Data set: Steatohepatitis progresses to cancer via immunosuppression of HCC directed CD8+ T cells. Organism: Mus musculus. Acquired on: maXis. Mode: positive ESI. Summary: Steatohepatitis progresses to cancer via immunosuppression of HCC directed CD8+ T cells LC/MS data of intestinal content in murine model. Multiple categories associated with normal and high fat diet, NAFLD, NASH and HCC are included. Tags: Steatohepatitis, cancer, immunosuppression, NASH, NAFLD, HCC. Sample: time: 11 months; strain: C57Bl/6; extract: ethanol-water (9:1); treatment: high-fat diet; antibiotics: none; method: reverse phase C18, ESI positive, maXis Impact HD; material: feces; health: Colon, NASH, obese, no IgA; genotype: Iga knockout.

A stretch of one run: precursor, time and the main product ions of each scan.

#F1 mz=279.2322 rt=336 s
95.089 [134]
107.089 [169]
149.130 [199]
163.148 [144]
206.102 [134]
216.134 [169]
252.133 [184]
262.222 [139]
277.221 [139]
279.229 [999]

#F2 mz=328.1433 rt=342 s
179.071 [198]
238.112 [629]
259.112 [182]
262.131 [140]
268.118 [539]
275.132 [195]
289.128 [269]
298.131 [999]
299.136 [146]
328.141 [328]

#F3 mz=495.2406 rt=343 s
145.105 [90]
181.014 [78]
306.158 [78]
374.166 [100]
397.270 [999]
398.278 [215]
451.243 [80]
483.278 [125]
493.176 [88]
495.244 [113]

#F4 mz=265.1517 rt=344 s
131.087 [119]
183.080 [109]
196.091 [109]
203.100 [107]
215.120 [200]
224.124 [999]
233.130 [370]
242.138 [232]
254.147 [248]
263.149 [195]

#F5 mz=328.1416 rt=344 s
194.078 [151]
247.127 [178]
268.123 [228]
298.128 [999]
299.136 [178]
309.908 [166]
310.083 [147]
310.129 [387]
311.115 [151]
328.139 [666]

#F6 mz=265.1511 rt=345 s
95.087 [136]
157.067 [150]
161.071 [145]
193.036 [215]
206.112 [339]
215.120 [212]
224.126 [999]
233.129 [808]
242.136 [892]
254.144 [260]

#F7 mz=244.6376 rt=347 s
163.070 [88]
178.044 [123]
215.119 [150]
224.123 [182]
227.119 [102]
233.132 [377]
235.133 [107]
242.136 [999]
243.085 [115]
243.133 [158]

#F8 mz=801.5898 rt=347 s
199.143 [58]
279.230 [57]
355.262 [736]
356.267 [208]
357.276 [73]
373.272 [999]
374.279 [347]
391.288 [207]
465.250 [70]
783.568 [72]

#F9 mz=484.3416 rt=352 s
176.151 [49]
317.185 [47]
335.188 [191]
336.191 [57]
337.248 [42]
353.200 [293]
354.189 [40]
464.335 [44]
482.324 [68]
484.343 [999]

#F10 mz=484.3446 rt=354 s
317.178 [92]
335.186 [207]
336.193 [90]
337.210 [72]
353.197 [217]
354.205 [104]
413.303 [111]
438.339 [178]
446.307 [109]
484.342 [999]

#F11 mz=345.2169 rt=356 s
133.078 [64]
146.060 [104]
171.064 [60]
180.102 [73]
184.070 [73]
185.069 [93]
219.078 [97]
284.198 [152]
285.195 [203]
345.218 [999]

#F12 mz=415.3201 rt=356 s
129.071 [91]
145.099 [121]
161.131 [144]
213.161 [135]
255.207 [102]
357.277 [383]
397.307 [999]
398.314 [268]
413.267 [138]
415.318 [547]

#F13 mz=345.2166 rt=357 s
146.060 [127]
147.054 [211]
161.071 [117]
170.062 [129]
185.070 [132]
187.088 [122]
206.073 [157]
284.199 [251]
285.193 [825]
345.213 [999]

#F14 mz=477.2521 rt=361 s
227.137 [102]
337.249 [102]
413.236 [75]
428.295 [74]
431.245 [169]
432.249 [104]
449.257 [999]
450.263 [101]
475.261 [69]
477.252 [92]

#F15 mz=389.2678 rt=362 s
337.250 [339]
353.246 [513]
355.265 [536]
369.241 [365]
370.247 [313]
371.262 [352]
373.273 [980]
374.275 [210]
387.253 [855]
389.271 [999]

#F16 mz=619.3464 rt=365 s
148.073 [159]
202.083 [704]
313.154 [374]
315.168 [956]
316.171 [207]
325.148 [266]
327.165 [128]
357.280 [166]
617.331 [999]
619.341 [794]

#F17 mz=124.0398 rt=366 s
78.038 [84]
112.038 [56]
113.961 [45]
124.040 [999]

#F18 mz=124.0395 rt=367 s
80.054 [81]
124.039 [999]

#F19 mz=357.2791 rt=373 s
121.102 [139]
195.141 [114]
201.160 [114]
243.211 [142]
254.158 [92]
261.182 [180]
303.239 [98]
339.273 [117]
355.259 [160]
357.276 [999]

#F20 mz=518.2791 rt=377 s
413.236 [446]
431.246 [258]
432.246 [92]
449.259 [327]
450.259 [221]
467.260 [246]
468.269 [166]
495.261 [999]
496.268 [219]
513.271 [94]

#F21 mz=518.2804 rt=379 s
395.227 [252]
413.237 [401]
414.237 [148]
431.247 [681]
449.257 [497]
450.260 [225]
467.266 [318]
495.258 [999]
496.267 [148]
513.276 [104]

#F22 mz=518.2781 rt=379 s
395.227 [187]
413.234 [355]
414.239 [224]
431.247 [541]
432.242 [172]
449.256 [421]
467.267 [424]
495.262 [999]
496.271 [339]
513.269 [152]

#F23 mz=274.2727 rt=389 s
133.067 [154]
133.102 [168]
184.115 [163]
190.079 [168]
218.081 [224]
224.130 [163]
227.130 [177]
243.144 [154]
256.274 [219]
274.272 [999]

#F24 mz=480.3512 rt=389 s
186.081 [61]
204.084 [72]
206.103 [172]
282.278 [70]
325.294 [85]
444.331 [180]
462.255 [64]
462.345 [303]
464.343 [86]
480.356 [999]

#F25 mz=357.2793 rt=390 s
107.088 [320]
123.118 [211]
133.100 [236]
145.103 [371]
149.132 [240]
189.165 [198]
215.175 [350]
247.169 [278]
355.258 [999]
357.276 [645]

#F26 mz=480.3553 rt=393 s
186.079 [108]
206.101 [165]
279.238 [57]
300.290 [60]
324.285 [60]
435.250 [62]
444.323 [89]
462.339 [346]
463.349 [121]
480.355 [999]

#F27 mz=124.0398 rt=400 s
80.053 [30]
91.018 [43]
124.039 [999]

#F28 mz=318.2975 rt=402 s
139.118 [91]
230.132 [107]
232.178 [93]
239.144 [93]
247.139 [147]
273.107 [91]
282.275 [214]
286.161 [99]
300.291 [120]
318.298 [999]

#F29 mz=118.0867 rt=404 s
77.046 [95]
98.021 [111]
118.087 [999]

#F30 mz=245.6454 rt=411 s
81.072 [172]
109.105 [204]
146.059 [177]
183.120 [166]
184.092 [183]
225.133 [172]
229.161 [252]
233.130 [247]
234.140 [999]
237.144 [317]

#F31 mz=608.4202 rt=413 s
357.278 [905]
358.282 [201]
395.226 [94]
413.235 [189]
431.249 [436]
447.243 [124]
449.255 [365]
450.261 [160]
467.267 [241]
608.420 [999]

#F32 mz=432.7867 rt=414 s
357.279 [869]
395.223 [315]
403.270 [276]
412.275 [999]
412.777 [554]
413.234 [647]
421.280 [982]
421.783 [400]
422.284 [293]
431.246 [847]

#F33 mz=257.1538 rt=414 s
107.088 [105]
170.080 [134]
216.128 [108]
225.132 [606]
233.128 [149]
234.137 [999]
237.145 [263]
243.143 [307]
246.148 [659]
255.151 [138]

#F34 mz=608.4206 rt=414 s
357.279 [999]
358.282 [273]
395.222 [180]
413.237 [267]
414.240 [85]
431.247 [477]
449.258 [532]
450.258 [128]
467.267 [237]
608.422 [980]

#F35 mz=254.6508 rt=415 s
93.072 [137]
105.034 [67]
107.083 [81]
149.133 [75]
211.063 [65]
216.124 [164]
225.132 [769]
234.138 [999]
245.900 [68]
246.148 [129]

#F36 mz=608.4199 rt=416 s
357.278 [765]
358.280 [199]
395.225 [177]
413.236 [212]
431.244 [387]
432.248 [99]
449.257 [563]
450.262 [99]
467.271 [153]
608.420 [999]

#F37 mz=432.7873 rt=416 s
357.277 [908]
358.281 [164]
403.269 [325]
412.273 [889]
412.778 [341]
413.237 [636]
414.232 [161]
421.277 [999]
421.782 [340]
431.246 [826]

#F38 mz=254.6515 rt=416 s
107.087 [143]
197.102 [180]
207.052 [158]
207.124 [156]
216.128 [225]
225.132 [870]
233.129 [215]
234.138 [999]
243.145 [242]
246.142 [218]

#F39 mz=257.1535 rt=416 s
107.087 [111]
121.103 [105]
184.092 [108]
191.101 [108]
225.134 [647]
234.137 [999]
237.143 [287]
243.144 [257]
246.147 [770]
255.153 [181]

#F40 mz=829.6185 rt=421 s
299.259 [155]
357.277 [999]
358.283 [288]
375.288 [207]
383.293 [238]
401.305 [257]
402.309 [97]
419.317 [195]
437.194 [252]
440.279 [338]

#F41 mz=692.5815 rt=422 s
252.270 [42]
264.266 [73]
282.278 [872]
283.285 [159]
284.288 [41]
300.290 [999]
301.292 [158]
357.279 [61]

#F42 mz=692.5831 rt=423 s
252.262 [70]
253.272 [70]
264.281 [71]
282.281 [938]
283.284 [288]
300.289 [999]
301.292 [237]
358.280 [53]
467.282 [69]
581.857 [55]

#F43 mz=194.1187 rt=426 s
135.041 [178]
136.075 [175]
147.118 [71]
149.013 [71]
149.129 [68]
152.979 [107]
153.113 [49]
160.996 [126]
175.110 [97]
194.118 [999]

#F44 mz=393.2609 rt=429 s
81.074 [66]
110.072 [80]
143.058 [73]
196.983 [59]
251.094 [61]
285.130 [75]
311.141 [82]
326.139 [66]
391.258 [150]
393.261 [999]

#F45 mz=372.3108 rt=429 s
85.029 [557]
123.119 [77]
176.068 [83]
215.183 [104]
255.173 [99]
290.160 [91]
290.932 [88]
355.114 [83]
370.209 [99]
372.307 [999]

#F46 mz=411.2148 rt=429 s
84.083 [181]
117.075 [125]
321.208 [159]
329.241 [999]
330.233 [204]
347.260 [402]
348.265 [190]
357.277 [122]
409.221 [170]
409.344 [218]

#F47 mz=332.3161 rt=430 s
139.109 [80]
143.090 [141]
167.106 [101]
220.031 [98]
269.141 [101]
283.141 [101]
289.089 [138]
295.265 [83]
296.293 [215]
332.313 [999]

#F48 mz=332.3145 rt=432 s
95.083 [354]
149.057 [405]
177.159 [379]
184.073 [316]
223.081 [329]
274.156 [303]
277.147 [329]
296.292 [999]
313.266 [379]
314.304 [392]

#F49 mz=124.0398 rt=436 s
78.029 [59]
109.042 [93]
122.034 [56]
124.040 [999]

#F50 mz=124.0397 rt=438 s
80.975 [30]
83.061 [55]
100.026 [69]
124.041 [999]

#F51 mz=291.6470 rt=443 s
83.082 [756]
105.111 [729]
133.088 [756]
184.073 [891]
220.071 [756]
239.236 [810]
245.161 [999]
255.235 [945]
276.014 [864]
277.090 [810]

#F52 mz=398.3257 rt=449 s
85.030 [210]
193.038 [31]
195.176 [33]
241.172 [38]
255.160 [35]
257.146 [32]
339.246 [59]
386.808 [40]
396.194 [30]
398.323 [999]

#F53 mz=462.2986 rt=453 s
117.071 [101]
182.061 [85]
206.914 [96]
290.281 [396]
293.119 [98]
341.237 [88]
387.250 [91]
412.354 [88]
442.323 [91]
462.294 [999]

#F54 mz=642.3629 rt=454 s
188.090 [397]
313.275 [181]
335.219 [147]
339.292 [976]
340.291 [187]
558.310 [409]
606.336 [340]
607.358 [161]
624.355 [285]
642.361 [999]

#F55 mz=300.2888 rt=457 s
139.148 [108]
183.970 [104]
225.037 [121]
227.129 [94]
257.254 [149]
270.275 [132]
271.286 [156]
282.166 [114]
282.274 [257]
300.288 [999]

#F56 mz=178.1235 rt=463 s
118.922 [50]
119.048 [73]
131.006 [123]
150.019 [92]
151.001 [34]
155.900 [78]
178.121 [999]

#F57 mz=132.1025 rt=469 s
86.099 [999]
120.026 [51]
132.103 [963]

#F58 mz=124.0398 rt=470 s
80.047 [37]
124.039 [999]

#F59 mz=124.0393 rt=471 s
123.058 [231]
123.091 [51]
124.040 [999]
124.086 [347]

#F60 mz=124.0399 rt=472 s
78.038 [58]
80.051 [116]
102.971 [45]
124.041 [999]
